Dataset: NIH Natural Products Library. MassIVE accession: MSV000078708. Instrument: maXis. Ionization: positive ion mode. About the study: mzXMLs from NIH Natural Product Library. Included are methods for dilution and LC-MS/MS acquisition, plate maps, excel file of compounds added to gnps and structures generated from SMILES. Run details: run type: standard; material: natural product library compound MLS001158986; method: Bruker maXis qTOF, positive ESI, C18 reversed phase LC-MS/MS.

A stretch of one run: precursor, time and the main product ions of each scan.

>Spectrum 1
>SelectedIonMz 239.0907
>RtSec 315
#|m/z|Relative intensity
1|107.0486|0.45
2|137.9990|0.52
3|138.0294|0.44
4|139.0220|0.44
5|157.0316|1.00
6|163.1159|0.31
7|165.0161|0.64
8|165.0943|0.11
9|168.0147|0.19
10|170.0875|0.31
11|170.1420|0.17
12|176.0571|0.38
13|195.0891|0.12
14|199.0649|0.19
15|216.0883|0.39
16|216.9933|0.42
17|224.9932|0.40
18|233.9379|0.05
19|234.9954|0.81

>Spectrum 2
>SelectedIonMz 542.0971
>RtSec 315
#|m/z|Relative intensity
1|121.0635|0.82
2|132.0801|1.00
3|145.0662|0.38
4|169.0715|0.35
5|186.9909|0.33
6|215.0801|0.36
7|231.0761|0.33
8|250.1215|0.55
9|255.1752|0.32
10|259.0014|0.33
11|261.0168|0.35
12|269.9505|0.36
13|272.1328|0.31
14|277.1296|0.30
15|290.0628|0.54
16|308.0315|0.33
17|308.0545|0.40
18|324.0067|0.31
19|329.1319|0.38
20|336.8347|0.31
21|339.2315|0.32
22|375.1344|0.33
23|436.1955|0.34
24|438.2041|0.36
25|451.5065|0.31
26|452.1707|0.41
27|475.1048|0.44
28|475.1829|0.39

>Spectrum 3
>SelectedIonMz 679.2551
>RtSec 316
#|m/z|Relative intensity
1|146.0579|0.43
2|160.1201|0.69
3|184.0713|0.59
4|233.1167|0.44
5|260.9686|0.39
6|298.0660|0.39
7|343.0030|0.48
8|354.8734|0.41
9|379.7978|0.55
10|422.8427|0.48
11|429.2801|1.00
12|460.8541|0.39
13|475.1005|0.39
14|490.0703|0.43
15|526.9927|0.57
16|547.3807|0.60
17|564.0926|0.41
18|573.1115|0.62
19|581.0510|0.42
20|598.0317|0.59
21|639.0103|0.43
22|642.8599|0.50
23|649.8882|0.42
24|650.5175|0.41
25|657.9651|0.49
26|659.0581|0.45
27|663.6338|0.58
28|676.4565|0.47

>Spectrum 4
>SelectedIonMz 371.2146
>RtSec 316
#|m/z|Relative intensity
1|105.0712|0.24
2|153.1412|0.22
3|163.1087|0.15
4|201.0184|0.24
5|211.1954|0.25
6|237.9243|0.18
7|263.9608|0.16
8|267.8618|0.23
9|268.2617|1.00
10|269.2667|0.42
11|269.9767|0.09
12|270.0618|0.06
13|285.1686|0.17
14|295.1832|0.17
15|297.0464|0.26
16|297.0703|0.14
17|298.1794|0.19
18|300.1312|0.14
19|305.1586|0.17
20|307.0040|0.34
21|319.0248|0.23
22|333.0576|0.23
23|355.2222|0.18

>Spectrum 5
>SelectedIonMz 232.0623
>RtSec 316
#|m/z|Relative intensity
1|103.0531|0.22
2|124.9896|0.14
3|129.1376|0.09
4|131.0695|0.17
5|134.9462|0.16
6|144.0779|0.23
7|147.0626|0.21
8|154.8924|0.29
9|158.9286|0.22
10|160.0744|0.68
11|164.9767|0.14
12|165.9983|0.25
13|175.0953|0.24
14|175.1208|0.18
15|188.0697|1.00
16|189.0733|0.23
17|203.0929|0.29
18|204.1117|0.19
19|212.9169|0.22

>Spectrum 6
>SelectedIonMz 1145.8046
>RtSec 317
#|m/z|Relative intensity
1|132.9905|0.34
2|225.1473|1.00
3|226.1531|0.33
4|260.9171|0.43
5|267.1815|0.57
6|469.1672|0.48
7|644.9355|0.43
8|652.7224|0.30
9|687.3133|0.37
10|688.0805|0.22
11|816.9125|0.27
12|902.7209|0.33
13|927.9744|0.47
14|928.5383|0.27
15|932.0349|0.33
16|936.2321|0.26
17|940.9026|0.35
18|941.8858|0.24
19|943.6458|0.15
20|943.9837|0.79
21|944.0143|0.58
22|944.0738|0.38
23|944.9913|0.20
24|946.4663|0.11
25|948.5064|0.12
26|990.9522|0.32
27|1060.8732|0.27
28|1083.1460|0.28

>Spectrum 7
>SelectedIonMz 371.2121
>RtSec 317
#|m/z|Relative intensity
1|104.0171|0.19
2|109.1016|0.19
3|121.0703|0.35
4|129.8828|0.19
5|130.9989|0.19
6|160.0723|0.05
7|180.0271|0.22
8|183.1893|0.22
9|188.0947|0.17
10|200.9704|0.16
11|201.1623|0.13
12|211.2128|0.18
13|237.1083|0.16
14|240.0780|0.13
15|267.1879|0.10
16|267.8715|0.16
17|268.2617|1.00
18|268.3266|0.09
19|269.2691|0.26
20|270.2658|0.14
21|276.8877|0.18
22|279.0279|0.02
23|291.1348|0.14
24|311.1396|0.20
25|352.2985|0.15
26|369.1870|0.15

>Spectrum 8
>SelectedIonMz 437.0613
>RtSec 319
#|m/z|Relative intensity
1|109.9471|0.35
2|155.1153|0.97
3|168.9368|0.55
4|185.0255|0.71
5|189.7990|0.48
6|202.0806|0.47
7|203.0437|0.56
8|213.0271|0.53
9|217.0400|0.48
10|259.0909|0.68
11|272.9572|0.73
12|276.1594|0.58
13|281.0874|0.45
14|303.1215|0.52
15|304.1231|0.27
16|305.1200|0.52
17|308.1311|0.53
18|315.1297|0.32
19|317.8667|0.45
20|318.2003|0.34
21|336.9258|0.50
22|359.4091|0.31
23|362.2369|0.61
24|365.2888|1.00
25|366.0729|0.55
26|385.4071|0.61
27|396.8571|0.42
28|418.8859|0.48

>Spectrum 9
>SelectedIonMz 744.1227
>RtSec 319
#|m/z|Relative intensity
1|121.0611|1.00
2|129.8645|0.53
3|130.0642|0.39
4|133.0753|0.46
5|138.0918|0.84
6|139.0976|0.48
7|144.0825|0.44
8|152.9835|0.42
9|159.0941|0.75
10|171.0855|0.43
11|176.0780|0.50
12|223.9583|0.46
13|250.1183|0.42
14|251.1267|0.68
15|300.8796|0.41
16|313.1684|0.48
17|324.1587|0.68
18|325.1682|0.56
19|342.2180|0.37
20|348.1714|0.43
21|355.0005|0.39
22|403.1662|0.37
23|404.1539|0.40
24|418.2059|0.37
25|437.1900|0.44
26|500.3627|0.43
27|517.5544|0.37
28|687.1718|0.42

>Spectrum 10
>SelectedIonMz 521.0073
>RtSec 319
#|m/z|Relative intensity
1|111.9744|0.32
2|132.9904|0.39
3|155.0434|0.32
4|164.9178|0.35
5|174.0582|0.28
6|184.0900|0.29
7|214.0566|0.25
8|218.8676|0.29
9|223.0775|0.33
10|233.0163|0.17
11|274.0467|0.27
12|285.2087|0.29
13|287.0569|0.29
14|326.9795|0.33
15|335.8344|0.21
16|337.0756|0.38
17|339.3009|0.32
18|397.8052|0.22
19|402.2277|0.25
20|417.1158|0.32
21|433.2144|0.32
22|437.1877|1.00
23|437.2003|0.52
24|438.1915|0.29
25|464.1322|0.43
26|465.1919|0.31
27|492.8539|0.22
28|518.3788|0.25

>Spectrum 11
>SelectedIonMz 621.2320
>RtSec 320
#|m/z|Relative intensity
1|119.0887|1.00
2|124.9939|0.82
3|156.9475|0.98
4|219.9790|0.54
5|232.0724|0.75
6|246.1164|0.79
7|280.9059|0.54
8|284.1039|0.81
9|301.9715|0.75
10|321.1860|0.54
11|331.2001|0.47
12|335.8635|0.86
13|350.8839|0.60
14|363.1694|0.68
15|400.8637|0.47
16|410.8351|0.67
17|415.5117|0.68
18|438.1843|0.79
19|438.2098|0.61
20|481.3063|0.67
21|492.8230|0.72
22|524.9109|0.63
23|573.0975|0.75
24|573.1901|0.84
25|602.6052|0.77
26|607.4321|0.51
27|619.2100|0.54
28|619.2234|0.77

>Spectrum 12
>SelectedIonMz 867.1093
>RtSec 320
#|m/z|Relative intensity
1|134.0021|0.02
2|172.7975|0.03
3|222.0354|0.02
4|269.0485|0.02
5|276.9372|0.02
6|305.0991|0.02
7|307.1118|0.02
8|340.1886|0.03
9|357.0471|0.03
10|375.7279|0.03
11|449.3500|0.02
12|450.3902|0.03
13|450.4409|0.02
14|451.7302|0.03
15|452.2422|0.02
16|452.8646|0.02
17|452.8984|0.03
18|453.0365|0.03
19|453.1652|1.00
20|453.8720|0.03
21|454.1665|0.30
22|454.7725|0.02
23|455.1686|0.16
24|456.1659|0.07
25|457.1652|0.03
26|464.1407|0.03
27|652.7928|0.02
28|865.4697|0.03
